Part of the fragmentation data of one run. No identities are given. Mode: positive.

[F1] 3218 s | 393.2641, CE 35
Strong: [322.8941 358.3367 367.1357 375.2674]
Medium: [177.1573 221.1738 234.7692 239.0328 255.2705 273.2724 278.9245 294.9998 333.1029 337.3398 365.2814 371.2830 380.8448]
Weak: [259.2372]

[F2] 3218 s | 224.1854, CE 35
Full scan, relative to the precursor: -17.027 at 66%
Strong: [206.9623]
Medium: [182.9116]
Weak: [178.0965 196.0240 207.9768]

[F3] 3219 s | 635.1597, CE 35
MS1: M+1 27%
Strong: [255.0527 256.0778 257.0985 505.1642]
Medium: [503.1535 504.2499]
Weak: [301.2576 389.1429 417.1024 418.1187 419.1079 461.2009 551.1787 593.3452 618.8804]

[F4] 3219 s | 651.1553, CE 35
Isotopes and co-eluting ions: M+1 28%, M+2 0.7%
Strong: [271.0721 272.2097 519.1284 520.2341]
Weak: [433.0474 434.2071 475.1705 476.2265 565.2571 566.2099]

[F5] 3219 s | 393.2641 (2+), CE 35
Strong: [323.0602 358.3110 367.0888 375.2060 402.2426 446.2433]
Medium: [231.1570 279.2894 293.2104 343.2579 347.1678 348.9519 371.3998 376.3734 381.0967 411.1676 432.2943 490.3589]

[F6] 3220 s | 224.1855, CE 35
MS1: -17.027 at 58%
Strong: [207.0955]
Medium: [182.8437 206.2098]
Weak: [196.0519 208.0962]

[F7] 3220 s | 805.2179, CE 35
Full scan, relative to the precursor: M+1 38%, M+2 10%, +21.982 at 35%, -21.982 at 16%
Strong: [271.0462 519.0887]
Medium: [557.1635]
Weak: [433.1569 501.2861 761.0416 787.0151]

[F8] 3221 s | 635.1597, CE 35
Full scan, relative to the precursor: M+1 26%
Strong: [255.0417 256.0696 257.0862 505.1480]
Medium: [503.0784 504.2270]
Weak: [301.0992 417.1875 418.1157 419.1591 460.9622 487.2249 551.0182 619.2847]

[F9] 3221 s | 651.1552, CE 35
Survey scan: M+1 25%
Strong: [271.1346 272.1083 520.1450]
Medium: [519.1460]
Weak: [434.1748 476.2527 565.2373 566.2139]

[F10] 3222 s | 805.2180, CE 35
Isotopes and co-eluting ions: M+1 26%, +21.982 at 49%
Strong: [271.0774 519.1240]
Medium: [557.1690]
Weak: [433.1089 475.0952 501.1230 539.1733 561.2032 719.1164 787.3003]

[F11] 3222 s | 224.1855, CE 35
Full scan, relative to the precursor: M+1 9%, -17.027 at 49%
Strong: [207.0546]
Medium: [182.9335 206.2224]
Weak: [164.0658 178.0740 196.0672 207.9774]

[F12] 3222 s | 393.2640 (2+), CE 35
Strong: [358.2862 375.1188 402.2521 446.2641]
Medium: [175.0197 221.1399 267.3394 333.0839 347.4961 349.2571 365.2368 371.2227 410.5178 411.2108 432.3388 476.2049]
Weak: [297.1525 337.5336]

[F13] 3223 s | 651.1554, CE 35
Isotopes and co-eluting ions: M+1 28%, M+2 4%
Strong: [271.0630 272.0257 520.1978]
Medium: [519.1027]
Weak: [403.1017 404.2610 432.9665 434.1824 476.2563 566.0784 608.1710 634.1900]

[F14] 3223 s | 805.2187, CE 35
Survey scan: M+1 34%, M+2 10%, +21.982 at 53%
Strong: [271.0925 519.0560]
Medium: [557.1799]
Weak: [349.0674 433.0635 475.1155 501.0943 719.0567 787.2451]

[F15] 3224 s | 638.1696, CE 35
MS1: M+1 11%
Strong: [255.0917 256.0356 257.0642 504.2166 505.3505 506.2444]
Medium: [258.1404]
Weak: [279.2059 301.1423 390.1160 419.2596 420.1151 462.1431 487.7427 503.1027 552.3094 585.0949 620.3918]

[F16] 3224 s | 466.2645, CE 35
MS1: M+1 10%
Strong: [448.1491]
Medium: [177.0206 221.2165 246.1896 251.2448 259.0176 269.0554 286.9670 304.3659 336.1402 368.3183 392.0148 412.4162 449.3483 457.2758]
Weak: [256.0854 295.1002 437.3263]

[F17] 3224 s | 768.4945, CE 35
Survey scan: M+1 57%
Strong: [411.1253 424.7905 455.2368 750.2433]
Medium: [265.0748 278.8062 309.0057 322.9237 353.0149 366.9477 380.6992 385.2330 397.2085 499.1850 627.3183 635.4498 636.2943 735.9882]

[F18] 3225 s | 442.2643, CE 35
Strong: [368.0305 424.1225]
Medium: [135.0464 278.8297 308.2621 310.2243 338.9081 354.4224 361.3765 366.3691 367.1093 384.4239 385.7288 398.3976 401.2762 406.0457 425.1464]
Weak: [350.0162]

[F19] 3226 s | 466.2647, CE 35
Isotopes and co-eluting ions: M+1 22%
Strong: [448.3228]
Medium: [233.0950 287.0156 295.2130 304.0433 384.8161 408.4264 449.6654]
Weak: [167.0808 185.1709 227.1249 269.1596 270.9931 378.9021 406.6905 438.2840 450.4129 452.2479]

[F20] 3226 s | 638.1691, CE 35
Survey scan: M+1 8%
Strong: [255.0405 256.0266 257.1140 505.2222 506.1691]
Medium: [258.1410 504.1334]
Weak: [301.1535 302.0886 308.8250 419.8906 503.2159 552.2331 585.0280 594.4230 619.9909 620.7343]

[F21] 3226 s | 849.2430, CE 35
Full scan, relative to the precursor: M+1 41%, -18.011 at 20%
Strong: [271.0718 519.0985]
Medium: [831.0308]
Weak: [313.1613 433.0472 561.1654 583.1828 601.2515 763.0033]

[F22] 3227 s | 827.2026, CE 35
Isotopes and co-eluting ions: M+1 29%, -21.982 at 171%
Strong: [301.1212 549.1060]
Medium: [519.1703 579.1512]
Weak: [258.0060 261.0765 271.1370 286.1468 343.1692 433.1506 463.1619 505.0247 681.1343 741.0121 783.2073 808.3994]

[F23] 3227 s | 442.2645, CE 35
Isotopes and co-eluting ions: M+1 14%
Strong: [396.4037 424.4072]
Medium: [213.1626 223.2457 267.2090 271.3053 295.1156 296.2942 298.9579 367.7429 369.0570 370.1694 386.4658 397.4453 409.3361 414.2930 419.2511 433.1476]

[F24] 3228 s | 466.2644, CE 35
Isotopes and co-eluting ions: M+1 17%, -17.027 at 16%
Strong: [259.1764 287.0182 299.1241 448.4825 449.3020]
Medium: [251.0974 304.1993 305.1938 318.2468 320.1413 333.1191 337.1741 388.4569 391.1498 405.8874 422.6992 438.1926 456.7401]

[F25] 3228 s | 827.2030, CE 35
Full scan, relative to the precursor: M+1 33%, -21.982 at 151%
Strong: [301.1878 549.2114]
Medium: [271.0923 519.2079]
Weak: [258.0989 261.0629 286.1840 343.2194 433.2181 463.2372 505.0352 579.2449 681.1000 740.9281 808.9377]

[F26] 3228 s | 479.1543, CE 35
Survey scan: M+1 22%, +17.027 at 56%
Strong: [271.2376 331.2351 435.0681 461.1537]
Medium: [235.1998 298.9636 312.8683 317.3705 329.2999 336.6693 345.2748 347.0689 379.4400 384.3760 417.0016 421.2199 448.8181 465.3080]

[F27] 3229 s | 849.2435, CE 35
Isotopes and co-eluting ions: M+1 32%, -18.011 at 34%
Strong: [271.0540 519.0522]
Medium: [601.1340 831.1169]
Weak: [313.2243 433.0453 561.1428 583.2919 787.2724 805.1001]

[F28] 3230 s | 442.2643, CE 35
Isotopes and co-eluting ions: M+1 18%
Strong: [424.3791]
Medium: [238.2395 240.1595 251.2844 252.2425 268.9391 285.9309 297.2601 375.9756 382.7845 383.4675 384.1675 385.7500 387.2061 400.2232 406.2298 415.3825 425.2649]

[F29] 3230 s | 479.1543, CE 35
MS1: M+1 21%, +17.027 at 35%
Strong: [451.3789 461.1495]
Medium: [230.9918 285.2831 297.1288 317.2451 331.2195 345.3467 347.2316 390.0867 396.6960 419.9257 421.2254 435.4381 443.1206 447.2676 457.8351 470.7198]

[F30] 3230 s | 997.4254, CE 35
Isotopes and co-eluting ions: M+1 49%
Strong: [433.0777 673.2380 835.2648 978.8135]
Medium: [301.1990 337.2845 385.2326 415.2007 492.4453 503.5195 521.1382 527.3718 728.1051 771.2633 821.4070 832.9056 843.4451 859.5452]

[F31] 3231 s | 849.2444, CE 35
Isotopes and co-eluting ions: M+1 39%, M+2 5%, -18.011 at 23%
Strong: [271.1452 519.1365]
Medium: [831.2067]
Weak: [433.0627 475.3044 561.1774 565.2891 583.0267 601.1840 819.2575]

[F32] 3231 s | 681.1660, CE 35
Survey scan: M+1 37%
Strong: [301.0810 549.1104]
Weak: [286.0493 433.1867 463.1160 505.2453 595.1341]

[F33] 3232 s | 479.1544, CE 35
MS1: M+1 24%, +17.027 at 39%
Strong: [449.0143 461.2189]
Medium: [229.1270 279.2024 283.1422 351.9401 411.2172 456.8296 464.0067]
Weak: [222.9773 296.9782 347.1567 377.2650 421.1010 433.3092 435.1641 443.3058 451.4291]

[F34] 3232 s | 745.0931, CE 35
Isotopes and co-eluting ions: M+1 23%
Strong: [703.9412]
Medium: [271.0654 721.5856]
Weak: [433.1121 571.8787 673.9069 720.9648]

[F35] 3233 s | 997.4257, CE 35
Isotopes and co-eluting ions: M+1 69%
Strong: [384.0804 433.2803 835.3605 884.7639]
Medium: [367.1707 385.3824 511.5651 519.1887 582.6161 595.4237 598.6909 673.5796 689.3593 803.5857 834.6210 935.2589 953.1602 975.4583]

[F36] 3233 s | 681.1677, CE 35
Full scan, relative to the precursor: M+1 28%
Strong: [301.0682 549.0932]
Weak: [258.1139 286.0421 463.1111 505.1269 595.0923 663.1486]

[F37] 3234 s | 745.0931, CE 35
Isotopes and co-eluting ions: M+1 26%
Strong: [704.0320]
Medium: [270.9843 703.3863 721.6077]
Weak: [432.9739 571.9456 673.9133 720.9318]

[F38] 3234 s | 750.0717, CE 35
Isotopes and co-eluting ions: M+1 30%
Strong: [703.9080]
Medium: [721.6105]
Weak: [571.8600 655.9568 673.8996 685.9604 731.5639]

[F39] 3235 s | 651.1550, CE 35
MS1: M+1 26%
Strong: [271.0868 272.0930 273.1487 521.1760]
Medium: [519.1597 520.1804]
Weak: [403.2591 432.9965 434.0452 435.1339 477.1069 503.1921 566.2459 567.2112 634.9119]

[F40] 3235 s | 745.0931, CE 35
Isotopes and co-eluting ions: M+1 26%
Strong: [271.0589 705.0653]
Medium: [272.1197 433.1828]
Weak: [434.1882 564.9356 583.2160 584.2172 704.2545 721.8284 722.6136 727.2925 728.1587]

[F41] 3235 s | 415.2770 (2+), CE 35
Strong: [323.1202 367.0905 402.2350 446.3663 490.3333]
Medium: [133.0305 177.1956 220.9483 265.0534 309.0447 327.3099 353.0651 358.4001 388.3626 396.7055 397.5299 534.2438]
Weak: [432.3477]

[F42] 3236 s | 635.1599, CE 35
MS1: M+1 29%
Strong: [255.0885 503.1038]
Weak: [301.0825 387.2587 417.0534 459.1678 549.0256]

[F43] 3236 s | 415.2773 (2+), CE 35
Strong: [402.3389 446.2706 490.3356]
Medium: [133.0762 177.0851 221.0671 265.1933 309.1238 323.1589 353.0663 358.2229 367.1103 379.5694 388.2390 396.7378 397.4251 432.2110 534.3797]

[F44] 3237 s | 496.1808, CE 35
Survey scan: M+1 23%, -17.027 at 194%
Strong: [464.3356 478.3318]
Medium: [231.1301 271.2436 315.0437 323.2371 332.1230 347.1675 355.2913 402.9612 438.7563 446.2401 450.3432 452.4137 459.9679]
Weak: [268.3298 382.1653 424.4497]

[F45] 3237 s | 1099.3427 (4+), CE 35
Strong: [1053.1147 1132.8931 1168.0607 1235.8801 1278.3807 1364.9911 1407.8491]
Medium: [982.4840 1072.2667 1133.5070 1138.9568 1185.5645 1191.7563 1227.3091 1235.1659 1327.0339 1327.6757 1365.7097]

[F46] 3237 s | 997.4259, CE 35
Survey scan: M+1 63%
Strong: [433.2654 722.6818 834.6899 835.4672 947.4160]
Medium: [301.2610 385.0146 434.1082 466.4749 564.4482 565.0515 673.5800 730.4818 821.4717 830.6063 863.4271 933.5135 979.0498]

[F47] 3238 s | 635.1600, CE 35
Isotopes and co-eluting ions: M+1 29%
Strong: [255.0925 503.1135]
Medium: [301.1187]
Weak: [387.1154 417.0608 459.2281 549.0118 617.2807]

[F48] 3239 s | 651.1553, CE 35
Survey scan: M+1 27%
Strong: [271.0895 519.1661]
Weak: [403.1469 433.0608 475.2407 564.9935]

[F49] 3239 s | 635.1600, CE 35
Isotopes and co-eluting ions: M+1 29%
Strong: [255.0403 256.0874 504.1143]
Medium: [302.1219 503.0879]
Weak: [301.1330 388.1938 417.0802 418.0906 460.1566 549.4600 550.2244 617.9629]

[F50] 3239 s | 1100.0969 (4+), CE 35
Strong: [1133.0385 1168.0516 1278.4623 1327.3976 1365.1771 1408.0394]
Medium: [691.4653 980.6223 1015.7515 1053.2031 1072.2966 1138.9152 1185.5706 1191.6152 1226.9314 1235.2695 1235.9260 1407.3344]

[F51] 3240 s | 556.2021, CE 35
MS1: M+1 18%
Strong: [227.1375 244.9257]
Medium: [238.8505 272.7534 287.1631 324.1589 340.7466 406.9532 432.2631 446.2617 497.0956 498.3192 512.8130 537.5052 538.2993 539.1459 540.3703 547.3560]

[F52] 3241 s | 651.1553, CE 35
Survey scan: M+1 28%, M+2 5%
Strong: [271.0389 519.1149]
Weak: [403.2104 433.1226 475.1420 565.1799]

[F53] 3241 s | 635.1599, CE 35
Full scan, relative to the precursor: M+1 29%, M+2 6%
Strong: [255.1171 503.1093]
Medium: [301.1526]
Weak: [387.2026 417.0601 459.1817 549.0941 616.3083 617.2338]

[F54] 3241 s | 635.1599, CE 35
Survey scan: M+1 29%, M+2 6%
Strong: [255.0558 256.0639 504.1316]
Medium: [301.1671 302.0779 503.0620]
Weak: [387.1926 388.2034 418.1970 460.1990 550.0904 618.3448]

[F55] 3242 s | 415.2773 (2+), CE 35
Strong: [402.1294 432.1389 446.2713]
Medium: [133.0591 177.0761 220.9115 265.0987 322.4873 337.0105 353.0755 358.3104 367.1626 381.1062 388.2705 397.3869 455.2750 476.3587 490.2431]

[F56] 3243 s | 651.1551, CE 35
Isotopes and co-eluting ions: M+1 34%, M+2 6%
Strong: [271.0130 519.0439]
Weak: [403.1883 433.1027 475.1524 565.0462]

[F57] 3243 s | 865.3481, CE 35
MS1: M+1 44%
Strong: [271.0371 433.1771]
Medium: [703.4030]
Weak: [283.1915 337.1253 397.1019 415.1113 519.1296 685.3979 847.2525]

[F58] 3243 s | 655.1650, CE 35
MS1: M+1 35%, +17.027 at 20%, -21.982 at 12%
Strong: [207.0995 287.1056 369.1310]
Medium: [329.1724 637.2658]
Weak: [271.0582 272.1676 273.1458 291.1294 351.1910 395.2294 431.3382 449.2229 491.3260 521.1005 522.2842 619.2893 636.2497]

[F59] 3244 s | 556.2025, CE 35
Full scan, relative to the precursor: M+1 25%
Strong: [245.0268 537.2910 538.3054]
Medium: [227.1307 288.3154 304.2790 323.0966 400.7115 463.2428 466.8545 475.4231 479.2944 511.4210 512.4180 519.8919 524.1568 530.0331 547.1214]

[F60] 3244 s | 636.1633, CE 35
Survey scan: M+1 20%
Strong: [255.0602 256.0246 504.1325]
Medium: [301.0692 302.1844 503.2698]
Weak: [387.3251 388.1417 417.0188 418.2072 550.1907 592.2516 617.5252 618.2808]

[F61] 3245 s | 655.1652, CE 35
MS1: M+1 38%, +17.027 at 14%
Strong: [207.0844 287.0625 369.1320]
Medium: [329.1617 637.2675]
Weak: [271.0964 272.1919 273.2895 351.2158 353.2726 383.1694 395.1138 431.1716 449.2013 491.2650 522.3008 619.1071 636.5579]

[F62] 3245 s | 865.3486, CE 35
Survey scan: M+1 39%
Strong: [271.0654 433.0286]
Medium: [703.4344]
Weak: [283.0783 313.0867 379.1526 397.2608 415.2125 519.0879 549.3792 685.3871 847.0768]

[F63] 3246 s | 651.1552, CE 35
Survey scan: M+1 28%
Strong: [271.0477 272.1516 519.0903 520.0977]
Weak: [403.2083 404.2181 433.1484 434.0558 475.1862 476.1356 565.0140 566.1613]

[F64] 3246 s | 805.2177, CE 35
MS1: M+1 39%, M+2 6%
Strong: [271.0644 519.0871]
Weak: [433.1976 475.1288 539.1623 557.2331 787.2993]

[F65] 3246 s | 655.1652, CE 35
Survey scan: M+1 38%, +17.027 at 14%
Strong: [207.1221 208.1508 287.1024 288.0587 369.0027 370.0717]
Medium: [329.0393 330.1246 396.2119 450.2578 638.0740]
Weak: [315.1631 431.2043 449.3711 491.1641 518.4822 620.3801 637.0673]

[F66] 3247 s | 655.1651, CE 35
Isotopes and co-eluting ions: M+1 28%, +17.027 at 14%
Strong: [207.1054 287.0707 369.1227]
Medium: [329.1079 637.1864]
Weak: [271.1616 272.0865 333.0529 351.1331 395.2586 431.1480 449.2087 522.2256 619.1092]

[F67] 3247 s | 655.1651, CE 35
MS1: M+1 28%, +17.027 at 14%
Strong: [207.0744 208.0650 287.1428 288.1389 330.2248 368.9770 370.1446 638.1163]
Medium: [329.1715 395.0545 396.1824 450.0446 637.1835]
Weak: [353.2095 431.2330 432.1218 449.1926 518.0692]

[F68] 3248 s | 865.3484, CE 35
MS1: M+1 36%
Strong: [271.0132 433.1322]
Medium: [519.0554 703.3022]
Weak: [283.1905 313.2974 397.2282 415.1770 685.2739 847.3843]

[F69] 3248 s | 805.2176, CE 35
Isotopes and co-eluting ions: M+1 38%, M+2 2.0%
Strong: [271.0511 519.1443]
Weak: [433.1376 475.1171 557.1610]

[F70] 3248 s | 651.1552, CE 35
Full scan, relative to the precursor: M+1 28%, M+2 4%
Strong: [271.0816 272.1201 519.1210 520.1382]
Weak: [403.2443 433.1283 434.1748 475.0865 476.2372 565.0883 566.0452 634.2051]

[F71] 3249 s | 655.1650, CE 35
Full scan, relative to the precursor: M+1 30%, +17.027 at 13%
Strong: [207.1314 208.0364 287.0989 288.0861 330.1310 369.0767 370.1451 638.0665]
Medium: [329.1779 352.1152 396.1456 431.1534 449.1056 450.2527]
Weak: [383.9527 395.2413 620.1986 629.2684]

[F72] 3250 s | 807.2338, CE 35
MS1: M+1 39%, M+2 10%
Strong: [271.0652 519.1409]
Weak: [272.1833 433.0533 475.2054 501.2852 520.0804 521.1597 559.3474 789.1694]

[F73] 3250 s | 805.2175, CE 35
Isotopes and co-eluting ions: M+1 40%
Strong: [271.0605 519.1273]
Weak: [313.1405 432.9879 475.2368 557.1661 719.1032 787.3410]

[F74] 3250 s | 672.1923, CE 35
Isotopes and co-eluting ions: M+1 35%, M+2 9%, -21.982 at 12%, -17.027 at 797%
Strong: [654.3445]
Medium: [287.0961 315.6641 429.1993 469.4119 482.2950 484.2214 491.4938 510.9769 540.3097 582.2714 605.8432 612.8978 627.2790 641.6890 642.6243 653.3400 655.4069]

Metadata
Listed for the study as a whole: Petroselinum crispum, blank sample
MS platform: LTQ-FT (Thermo Fisher Scientific)
Sample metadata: organism: Petroselinum crispum; cultivar: Paramount; treatment: greenhouse grown, 34S labeled; tissue: shoot
Title: LC-MS analysis of parsley
Accession: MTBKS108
